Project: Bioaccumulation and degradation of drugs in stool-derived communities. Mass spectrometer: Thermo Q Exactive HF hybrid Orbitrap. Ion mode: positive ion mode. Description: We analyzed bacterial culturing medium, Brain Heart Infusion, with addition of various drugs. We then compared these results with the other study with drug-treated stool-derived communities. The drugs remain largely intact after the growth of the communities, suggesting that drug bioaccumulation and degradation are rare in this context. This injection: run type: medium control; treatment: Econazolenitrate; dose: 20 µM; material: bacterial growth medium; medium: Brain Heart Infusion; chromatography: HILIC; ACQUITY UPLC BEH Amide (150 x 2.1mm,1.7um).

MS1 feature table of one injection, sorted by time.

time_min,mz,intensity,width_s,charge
1.25,211.1078,2.0e6,11,-
1.25,263.1239,1.4e6,13,-
1.25,177.1387,5.8e5,8,-
1.25,95.0608,3.3e5,11,-
1.26,139.1231,1.3e6,5,-
1.26,299.1199,6.3e5,10,-
1.26,376.0591,5.6e5,7,-
1.26,278.1865,4.5e5,7,-
1.26,284.1033,3.3e5,9,-
1.27,295.1112,6.8e5,9,-
1.27,231.0800,5.9e5,8,-
1.27,371.0803,3.3e5,7,-
1.27,214.1339,7.8e5,10,-
1.27,222.0874,6.9e5,9,-
1.27,273.1922,4.0e5,7,-
1.27,281.1861,3.8e5,9,-
1.28,231.1341,1.6e6,8,-
1.28,146.0813,3.8e5,9,-
1.28,333.2024,3.4e5,9,-
1.29,298.1164,4.2e6,10,-
1.29,127.0392,1.9e6,7,-
1.29,321.1924,1.5e6,8,1
1.29,69.0328,4.7e5,9,-
1.30,120.0810,2.5e6,11,-
1.30,314.0902,1.1e6,9,-
1.30,239.1391,8.2e5,9,1
1.30,311.0738,7.7e5,9,1
1.30,160.0970,4.3e5,5,-
1.30,422.2035,3.8e5,3,-
1.30,223.1079,3.7e5,13,-
1.30,69.0340,3.7e5,8,-
1.30,573.2435,4.5e5,7,1
1.30,447.1991,3.7e5,10,-
1.31,301.1297,4.4e6,9,1
1.31,169.0585,1.9e6,5,-
1.31,260.1124,5.2e5,5,-
1.31,242.0223,3.4e5,5,-
1.32,230.1025,1.8e6,24,-
1.32,140.0530,4.4e5,6,-
1.32,468.1778,3.8e5,11,-
1.32,210.1239,3.5e5,13,-
1.32,132.0657,1.1e6,7,-
1.33,323.1118,5.0e5,8,-
1.33,227.0114,4.5e5,7,-
1.33,263.1066,4.1e5,8,-
1.33,344.0543,3.9e5,5,-
1.33,156.0656,3.7e5,9,-
1.34,259.1290,6.3e5,9,-
1.34,167.0897,4.2e5,11,-
1.34,202.1069,3.5e5,13,-
1.34,216.9060,3.5e5,8,-
1.34,241.1548,2.4e6,7,1
1.34,223.1442,1.8e6,9,1
1.34,181.1336,1.6e6,14,-
1.34,195.1130,1.3e6,6,-
1.34,168.1212,6.6e5,8,-
1.34,102.0553,4.3e5,16,-
1.35,446.1959,1.3e6,13,-
1.35,224.0919,7.1e5,9,-
1.35,144.0656,5.8e5,7,-
1.35,168.0479,5.2e5,6,-
1.35,218.9040,4.0e5,7,-
1.36,342.2026,4.6e6,12,1
1.36,201.1235,1.5e6,10,-
1.37,316.1868,1.4e6,16,-
1.37,159.0917,6.1e5,7,-
1.37,387.2604,3.5e5,9,-
1.38,286.1763,3.9e5,14,-
1.38,197.0922,1.1e6,7,-
1.38,255.1340,4.1e5,13,-
1.38,228.0849,3.9e5,14,-
1.39,364.1851,6.4e5,12,-
1.39,338.1690,5.1e5,10,-
1.40,201.1024,1.8e6,9,-
1.40,115.0869,8.3e5,5,-
1.40,125.1075,7.8e5,7,-
1.40,251.1028,7.4e5,9,-
1.41,136.0619,9.4e5,9,-
1.41,161.0922,2.8e6,6,-
1.41,190.1075,1.5e6,8,1
1.41,322.0487,1.3e6,7,1
1.41,249.0846,8.5e5,4,-
1.41,169.1337,7.9e5,9,-
1.41,507.1179,5.9e5,5,1
1.41,184.0970,5.6e5,12,-
1.42,252.1093,4.4e6,7,1
1.42,428.2590,1.5e6,8,1
1.42,492.1181,9.4e5,5,-
1.42,397.2449,8.3e5,9,1
1.42,172.0969,6.3e5,17,-
1.42,257.1134,6.1e5,7,-
1.42,180.0881,5.5e5,9,-
1.43,253.1912,4.4e5,15,-
1.43,88.1125,4.5e6,2,-
1.44,199.1887,1.2e6,94,-
1.44,449.2374,1.0e6,9,1
1.44,250.0590,8.8e5,6,-
1.44,384.3474,6.6e5,37,-
1.44,127.0615,6.4e5,2,-
1.44,212.0936,5.8e5,7,-
1.44,288.1961,3.4e5,7,-
1.45,263.1504,5.1e5,17,-
1.45,273.1598,5.0e5,13,-
1.45,445.1810,4.9e5,5,-
1.45,453.2711,3.8e5,12,-
1.46,316.1294,1.5e6,5,1
1.46,299.0327,4.7e5,6,-
1.46,338.3419,4.5e5,48,-
1.46,203.1027,3.4e5,8,-
1.47,312.0279,1.0e6,7,-
1.47,222.0874,5.1e5,9,-
1.47,390.2024,4.8e5,9,-
1.47,254.1026,3.8e5,5,-
1.47,112.0760,3.7e5,12,-
1.47,125.0711,4.5e6,37,-
1.47,435.2218,1.4e6,10,1
1.47,246.1126,1.2e6,9,-
1.47,193.1337,1.0e6,7,1
1.47,110.0352,9.4e5,7,-
1.47,142.0976,8.5e5,7,-
1.47,213.1004,7.5e5,7,-
1.47,186.0761,7.0e5,13,-
1.47,285.1601,3.3e5,10,-
1.48,215.1025,1.6e6,15,1
1.49,413.2397,2.0e6,10,1
1.49,150.0915,7.5e5,15,-
1.49,417.1416,5.7e5,4,-
1.49,218.1024,4.0e6,5,1
1.49,128.0820,3.3e6,6,-
1.49,200.0919,1.6e6,12,1
1.49,222.0198,9.3e5,8,-
1.49,430.2667,6.9e5,8,1
1.49,214.1076,6.2e5,9,-
1.49,240.0842,5.6e5,5,-
1.49,353.0544,4.0e5,5,-
1.50,127.0616,7.6e5,5,-
1.51,225.1599,1.4e6,7,1
1.51,395.1596,7.2e5,4,-
1.51,244.1182,3.4e5,9,-
1.52,60.0449,2.6e6,1,-
1.52,307.1501,5.5e5,12,-
1.52,206.0459,1.9e6,8,-
1.52,248.1024,1.2e6,9,1
1.52,267.0775,1.1e6,9,1
1.53,127.0392,1.0e6,9,-
1.53,198.0874,6.8e5,6,-
1.54,84.0812,1.9e6,14,-
1.54,118.1229,1.8e6,7,-
1.54,178.0976,1.7e6,7,-
1.54,218.0847,9.1e5,8,-
1.54,381.0324,7.8e5,11,-
1.54,287.1636,7.1e5,5,-
1.55,312.1344,2.0e6,7,1
1.55,181.0608,1.2e6,6,-
1.55,426.1907,7.7e5,5,-
1.55,572.3080,7.4e5,8,1
1.56,104.1073,3.9e6,5,-
1.56,191.0486,2.8e6,6,-
1.56,105.0702,2.8e6,1,-
1.56,142.1228,1.1e6,9,-
1.56,229.1223,1.0e6,6,-
1.57,130.0864,3.6e6,9,1
1.57,154.0863,3.3e6,7,1
1.57,94.0655,2.8e6,2,-
1.57,290.1535,2.1e6,7,-
1.57,181.0972,1.6e6,8,1
1.57,61.2732,4.2e5,7,-
1.57,188.0918,3.8e5,14,-
1.57,428.1522,3.3e5,6,-
1.58,230.0483,1.3e6,6,1
1.58,269.1609,3.8e5,6,-
1.58,151.1231,3.6e5,9,-
1.59,332.2004,1.1e6,5,1
1.59,267.1453,3.2e6,8,1
1.59,121.0763,2.2e6,5,-
1.59,154.0976,1.9e6,6,1
1.59,145.0761,1.6e6,5,-
1.59,98.0968,1.6e6,6,-
1.59,130.1228,1.1e6,6,-
1.59,366.1851,8.5e5,3,1
1.59,134.0966,5.7e5,7,-
1.59,202.1803,4.7e5,16,-
1.59,305.1529,4.5e5,3,-
1.59,196.0971,3.3e5,8,-
1.60,138.0915,9.3e5,7,-
1.60,71.0861,6.4e5,4,-
1.60,558.2926,4.7e5,7,1
1.60,273.1236,4.7e5,4,-
1.60,256.1181,3.5e5,10,-
1.60,271.1767,3.4e5,6,-
1.61,224.9958,4.5e5,9,-
1.61,94.0655,4.7e6,3,1
1.61,319.1185,2.7e6,3,1
1.61,237.1599,1.8e6,7,-
1.61,101.1077,1.2e6,5,-
1.61,144.1020,9.7e5,9,-
1.61,225.1234,8.9e5,22,-
1.61,239.1755,6.9e5,13,-
1.61,361.1732,5.7e5,3,-
1.61,204.0868,5.4e5,9,-
